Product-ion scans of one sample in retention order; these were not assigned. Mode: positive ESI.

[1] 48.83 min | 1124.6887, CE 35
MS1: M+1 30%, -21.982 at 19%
mz,intensity
995.543,6
1066.496,100
1067.609,3
1106.591,21

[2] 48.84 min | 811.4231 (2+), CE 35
mz,intensity
308.279,3
666.247,14
680.213,52
680.933,14
722.981,16
727.678,5
736.784,100
737.496,36
788.468,21
793.637,11
794.521,3
995.511,3
1065.519,3
1066.511,7
1164.460,8
1165.510,23
1166.489,5
1221.478,3
1222.444,7
1223.450,3

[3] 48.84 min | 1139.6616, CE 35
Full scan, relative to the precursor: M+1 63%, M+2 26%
mz,intensity
1010.381,5
1053.667,3
1081.543,100
1082.520,3
1121.578,36

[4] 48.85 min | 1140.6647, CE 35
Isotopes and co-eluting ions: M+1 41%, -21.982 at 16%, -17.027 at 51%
mz,intensity
1011.529,4
1054.533,3
1082.457,100
1112.498,3
1122.562,40

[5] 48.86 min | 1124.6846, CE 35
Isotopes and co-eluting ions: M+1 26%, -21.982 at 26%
mz,intensity
995.643,6
1038.695,3
1065.842,15
1066.577,100
1067.539,4
1096.473,4
1106.607,24

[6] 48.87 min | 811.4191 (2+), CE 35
mz,intensity
666.402,14
679.804,9
680.483,41
722.960,12
728.045,5
736.944,100
737.911,7
788.517,17
793.645,9
1065.666,4
1066.491,5
1164.496,6
1165.525,17
1166.621,6
1222.481,6

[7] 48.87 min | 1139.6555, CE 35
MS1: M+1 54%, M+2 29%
mz,intensity
1010.468,4
1081.581,100
1082.497,3
1121.550,40

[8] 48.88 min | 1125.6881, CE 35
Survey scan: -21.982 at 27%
mz,intensity
995.656,9
996.666,5
1038.696,4
1039.554,3
1066.147,24
1066.755,100
1067.615,85
1096.603,4
1097.686,3
1106.632,28
1107.644,22

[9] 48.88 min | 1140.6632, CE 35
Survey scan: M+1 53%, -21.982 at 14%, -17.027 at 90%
mz,intensity
1010.562,4
1011.549,3
1081.565,69
1082.556,100
1121.581,22
1122.552,41

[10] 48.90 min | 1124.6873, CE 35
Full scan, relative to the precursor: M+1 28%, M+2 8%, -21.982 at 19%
mz,intensity
995.585,7
1038.766,4
1065.801,20
1066.669,100
1067.699,4
1096.614,4
1106.528,29

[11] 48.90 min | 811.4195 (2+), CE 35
mz,intensity
308.079,4
666.484,19
680.291,49
680.935,14
722.905,20
728.171,7
736.777,100
737.465,39
788.277,11
789.098,12
793.572,10
794.526,4
802.110,6
994.453,4
995.382,4
1065.449,6
1066.435,8
1164.551,10
1165.517,20
1166.527,8
1221.646,4
1222.620,7

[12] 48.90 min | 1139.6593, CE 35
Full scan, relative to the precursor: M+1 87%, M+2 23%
mz,intensity
1010.493,4
1053.592,3
1081.528,100
1111.649,4
1121.588,38

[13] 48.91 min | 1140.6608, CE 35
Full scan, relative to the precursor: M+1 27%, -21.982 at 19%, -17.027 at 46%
mz,intensity
1010.559,4
1011.592,4
1054.629,3
1081.582,100
1082.590,90
1111.586,3
1112.508,3
1121.619,35
1122.594,39

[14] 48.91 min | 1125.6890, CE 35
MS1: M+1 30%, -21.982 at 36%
mz,intensity
995.615,7
996.658,6
1038.602,3
1039.656,4
1066.034,21
1066.773,100
1067.666,81
1096.533,3
1097.554,4
1106.600,22
1107.593,25

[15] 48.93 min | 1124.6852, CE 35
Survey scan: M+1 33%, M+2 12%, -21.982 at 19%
mz,intensity
995.613,7
1038.691,4
1065.803,27
1066.647,100
1067.587,3
1096.577,4
1106.086,10
1106.690,20

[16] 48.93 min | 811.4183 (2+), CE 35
mz,intensity
666.252,16
667.072,3
679.827,10
680.476,53
681.392,5
722.821,12
723.523,6
727.931,5
728.750,3
736.790,100
737.461,35
788.437,23
793.630,6
794.314,3
995.450,4
1065.439,5
1066.533,9
1164.671,10
1165.540,15
1166.513,6
1221.658,4
1222.550,6

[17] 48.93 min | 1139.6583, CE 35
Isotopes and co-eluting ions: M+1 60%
mz,intensity
1010.465,4
1081.503,100
1111.559,3
1121.620,36

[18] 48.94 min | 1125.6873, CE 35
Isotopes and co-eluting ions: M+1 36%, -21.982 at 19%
mz,intensity
995.538,7
996.577,6
1038.778,3
1039.685,3
1066.542,100
1067.573,94
1096.564,3
1097.624,4
1106.635,21
1107.598,22

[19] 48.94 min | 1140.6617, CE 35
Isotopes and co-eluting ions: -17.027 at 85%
mz,intensity
1010.469,4
1011.634,4
1081.551,100
1082.585,90
1111.479,3
1121.616,34
1122.587,36

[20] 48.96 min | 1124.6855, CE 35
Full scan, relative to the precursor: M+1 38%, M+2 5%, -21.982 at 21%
mz,intensity
995.615,8
1038.661,4
1065.826,29
1066.616,100
1067.650,5
1096.568,3
1105.572,3
1106.588,29

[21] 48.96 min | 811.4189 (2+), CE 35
mz,intensity
666.377,12
680.251,40
680.972,11
722.981,12
728.255,6
736.945,100
738.013,3
788.536,20
793.646,9
802.092,4
1066.462,7
1164.508,8
1165.498,14
1166.444,5
1221.656,3
1222.525,7

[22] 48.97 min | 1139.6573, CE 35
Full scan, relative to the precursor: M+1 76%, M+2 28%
mz,intensity
1010.477,4
1053.493,3
1081.540,100
1082.584,4
1111.529,3
1121.588,41

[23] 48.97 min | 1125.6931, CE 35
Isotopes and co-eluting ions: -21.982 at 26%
mz,intensity
995.620,7
996.548,6
1038.641,3
1039.696,4
1066.532,100
1067.585,92
1096.617,4
1097.590,3
1106.569,20
1107.600,26

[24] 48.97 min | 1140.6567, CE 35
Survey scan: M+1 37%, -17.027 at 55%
mz,intensity
1010.491,3
1011.553,4
1081.706,71
1082.595,100
1112.546,3
1121.640,25
1122.560,41

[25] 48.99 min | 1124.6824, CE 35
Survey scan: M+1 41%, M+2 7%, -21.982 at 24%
mz,intensity
995.662,6
1038.709,4
1065.758,35
1066.642,100
1096.605,4
1105.792,10
1106.660,26

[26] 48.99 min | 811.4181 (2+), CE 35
mz,intensity
666.209,14
666.908,4
680.278,40
681.041,12
723.032,10
736.916,100
737.881,5
788.462,23
793.780,8
794.487,3
1065.414,3
1066.467,6
1164.576,8
1165.541,17
1166.512,6
1222.594,6

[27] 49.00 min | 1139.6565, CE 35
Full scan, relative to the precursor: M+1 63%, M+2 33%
mz,intensity
1010.559,4
1053.614,4
1081.569,100
1082.599,3
1121.572,38

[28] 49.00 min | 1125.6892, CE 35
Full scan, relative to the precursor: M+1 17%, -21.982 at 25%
mz,intensity
996.538,7
1039.779,4
1066.029,4
1066.759,15
1067.623,100
1068.628,3
1097.486,4
1107.035,4
1107.646,24

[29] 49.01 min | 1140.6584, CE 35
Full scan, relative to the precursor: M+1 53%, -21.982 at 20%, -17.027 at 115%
mz,intensity
1010.454,3
1011.546,4
1054.645,3
1081.650,76
1082.573,100
1121.539,28
1122.541,38

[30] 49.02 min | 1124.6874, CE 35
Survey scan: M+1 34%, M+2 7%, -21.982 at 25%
mz,intensity
995.609,6
1038.633,4
1066.538,100
1096.676,4
1106.609,25

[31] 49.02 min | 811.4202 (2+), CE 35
mz,intensity
666.259,12
667.075,6
680.234,56
681.023,20
723.198,15
727.926,6
736.756,100
737.542,34
788.509,24
793.363,5
793.991,9
995.455,3
1065.551,5
1066.466,7
1164.487,9
1165.505,18
1166.574,5
1221.423,3
1222.534,8

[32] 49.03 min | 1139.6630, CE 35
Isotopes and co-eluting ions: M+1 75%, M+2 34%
mz,intensity
1010.507,4
1081.570,100
1082.629,3
1121.503,38

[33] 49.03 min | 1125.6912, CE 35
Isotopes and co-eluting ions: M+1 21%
mz,intensity
995.643,6
996.651,4
1038.568,4
1066.604,100
1067.599,59
1096.541,4
1106.600,22
1107.599,16

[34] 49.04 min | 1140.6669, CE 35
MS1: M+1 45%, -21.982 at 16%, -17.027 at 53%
mz,intensity
1011.562,4
1081.663,38
1082.566,100
1112.565,4
1121.688,13
1122.596,44

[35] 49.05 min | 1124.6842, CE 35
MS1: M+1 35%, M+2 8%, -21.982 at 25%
mz,intensity
994.593,4
995.573,6
1038.671,4
1065.585,44
1066.583,100
1096.601,4
1105.727,13
1106.622,22

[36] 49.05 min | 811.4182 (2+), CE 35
mz,intensity
666.188,10
666.919,4
680.202,35
680.915,15
722.947,14
736.954,100
738.005,3
788.313,12
789.062,6
793.710,9
801.999,4
995.521,3
1065.467,3
1066.454,5
1164.545,6
1165.534,14
1166.582,5
1221.662,3
1222.483,6

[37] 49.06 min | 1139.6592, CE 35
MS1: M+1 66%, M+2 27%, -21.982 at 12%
mz,intensity
1010.484,3
1081.543,100
1121.553,38

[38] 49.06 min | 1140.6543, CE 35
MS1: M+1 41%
mz,intensity
1011.534,4
1054.547,4
1081.527,62
1082.572,100
1111.596,3
1112.576,3
1121.595,23
1122.626,42

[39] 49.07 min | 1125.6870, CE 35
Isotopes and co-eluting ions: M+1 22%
mz,intensity
995.649,6
996.627,6
1039.631,4
1066.595,100
1067.586,90
1096.600,3
1097.576,3
1106.561,21
1107.552,25

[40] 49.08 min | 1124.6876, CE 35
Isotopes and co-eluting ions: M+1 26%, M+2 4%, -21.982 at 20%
mz,intensity
995.589,7
1038.579,4
1065.714,33
1066.576,100
1067.639,4
1096.584,4
1105.728,7
1106.636,28

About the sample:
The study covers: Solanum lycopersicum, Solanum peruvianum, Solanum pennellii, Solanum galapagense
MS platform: LTQ-FT (Thermo Fisher Scientific)
Sample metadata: tissue: fruit; organism: Solanum peruvianum; cultivar: LA0372
Study: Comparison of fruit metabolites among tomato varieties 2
